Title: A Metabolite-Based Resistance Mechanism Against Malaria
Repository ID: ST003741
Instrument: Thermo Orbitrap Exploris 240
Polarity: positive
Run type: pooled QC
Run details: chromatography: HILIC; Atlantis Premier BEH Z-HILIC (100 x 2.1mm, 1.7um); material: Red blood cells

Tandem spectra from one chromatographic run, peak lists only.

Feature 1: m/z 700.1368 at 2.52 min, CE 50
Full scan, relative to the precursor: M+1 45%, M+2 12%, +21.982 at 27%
512.1810:92 361.0551:92 272.3155:96 118.9904:100

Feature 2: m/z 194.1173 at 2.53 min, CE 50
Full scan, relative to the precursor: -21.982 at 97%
194.1171:71 135.0441:100 113.0592:16 107.0493:31 58.0651:26

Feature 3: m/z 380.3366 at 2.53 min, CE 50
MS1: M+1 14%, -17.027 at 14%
304.3912:78 160.8358:100 120.2537:90 89.0599:97 81.1646:75 70.9781:74 63.5028:81

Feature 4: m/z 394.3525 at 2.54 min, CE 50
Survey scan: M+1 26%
375.1147:81 335.6939:95 221.8097:85 171.0318:89 170.2109:98 89.0596:89 57.9706:90 57.8929:100

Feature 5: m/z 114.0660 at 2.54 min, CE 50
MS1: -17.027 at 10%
114.0661:100 112.0303:14 70.9170:12 44.0494:90

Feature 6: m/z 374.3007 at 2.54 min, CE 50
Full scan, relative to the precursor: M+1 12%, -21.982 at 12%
334.4559:100 135.9410:78 135.9263:85 52.7816:85 50.8668:82 50.5400:75

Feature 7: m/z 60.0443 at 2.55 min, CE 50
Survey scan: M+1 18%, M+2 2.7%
60.0443:100 43.0178:37

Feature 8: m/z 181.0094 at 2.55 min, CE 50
94.6231:32 93.3971:36 82.6651:27 75.5550:30 70.6418:35 62.2599:26 56.8923:24 54.7402:29 45.0447:100

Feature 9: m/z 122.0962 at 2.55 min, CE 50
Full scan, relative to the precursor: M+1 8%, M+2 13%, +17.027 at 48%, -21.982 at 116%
122.0965:100 91.3633:6 66.5597:5 48.8130:6 48.0460:5

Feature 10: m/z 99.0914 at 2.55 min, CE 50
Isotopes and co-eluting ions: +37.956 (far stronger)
99.0916:100 86.3481:14 82.0649:14 56.8937:11 42.7756:10

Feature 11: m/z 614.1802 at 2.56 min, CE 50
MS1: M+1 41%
614.1797:100 555.1668:77 513.5177:4 496.1547:79 495.1472:53 494.1388:5 481.1320:16 480.1230:11 479.1184:4 466.1118:5

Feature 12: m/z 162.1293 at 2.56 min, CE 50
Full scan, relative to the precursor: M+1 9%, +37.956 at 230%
162.1296:100 157.9008:33 100.1124:66 72.0806:44

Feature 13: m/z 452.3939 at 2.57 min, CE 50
312.5575:68 220.5484:72 89.0596:100 53.4583:73

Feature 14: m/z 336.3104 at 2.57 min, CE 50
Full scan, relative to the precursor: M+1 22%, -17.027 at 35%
184.4230:98 96.7711:100 67.9192:92 53.5351:94

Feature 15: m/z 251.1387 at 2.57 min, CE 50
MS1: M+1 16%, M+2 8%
251.1370:50 174.0555:44 146.0606:100 120.0444:83 113.8505:30 94.9865:31 94.0650:52 77.9007:34 60.0809:54 59.0493:84

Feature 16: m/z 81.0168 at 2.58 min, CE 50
81.0170:100 65.9935:31 63.0065:11 54.0336:9

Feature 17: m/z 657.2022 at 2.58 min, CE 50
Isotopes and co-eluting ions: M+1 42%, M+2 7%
582.1157:76 404.8718:83 248.9272:77 211.2229:100

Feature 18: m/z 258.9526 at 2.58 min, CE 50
188.7861:39 167.0734:100

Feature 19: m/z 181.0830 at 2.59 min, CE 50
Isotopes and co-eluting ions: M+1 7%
136.0228:16 134.1058:20 76.6492:17 60.8195:19 58.7605:16 51.6602:16 45.0447:100

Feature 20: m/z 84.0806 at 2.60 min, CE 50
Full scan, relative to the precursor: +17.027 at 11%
42.0337:100

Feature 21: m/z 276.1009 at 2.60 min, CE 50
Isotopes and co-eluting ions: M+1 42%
244.0745:100 141.0130:60 80.6443:52 64.5196:53 60.0806:74 55.5590:49 55.5520:46

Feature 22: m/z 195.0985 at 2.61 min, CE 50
154.6849:10 133.2592:10 89.0597:33 69.1135:9 52.8843:12 48.7945:10 45.0334:100

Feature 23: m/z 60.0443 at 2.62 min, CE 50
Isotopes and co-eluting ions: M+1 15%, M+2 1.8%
60.0443:100 43.0178:36

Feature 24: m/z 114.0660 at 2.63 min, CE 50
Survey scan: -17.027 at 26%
114.0665:90 82.1076:14 68.0493:18 44.0493:100

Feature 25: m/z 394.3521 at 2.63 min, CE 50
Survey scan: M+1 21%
360.7193:60 202.8779:58 134.0959:80 131.1218:69 89.0600:100

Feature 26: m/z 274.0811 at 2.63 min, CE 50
138.0488:100 137.0459:93 116.9355:41 57.9720:33

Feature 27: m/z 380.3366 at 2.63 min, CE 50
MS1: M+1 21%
306.7328:96 197.2020:92 141.9683:100 127.4109:98 125.4103:94 95.4728:83 87.2691:90 80.4023:91

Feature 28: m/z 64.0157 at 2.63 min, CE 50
51.8285:84 47.4441:100

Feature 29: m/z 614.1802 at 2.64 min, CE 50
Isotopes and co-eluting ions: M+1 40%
614.1802:100 555.1669:63 496.1544:58 495.1458:43 481.1342:12 480.1198:5 466.1086:5

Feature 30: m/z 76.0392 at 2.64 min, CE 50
76.0394:100 51.7142:29
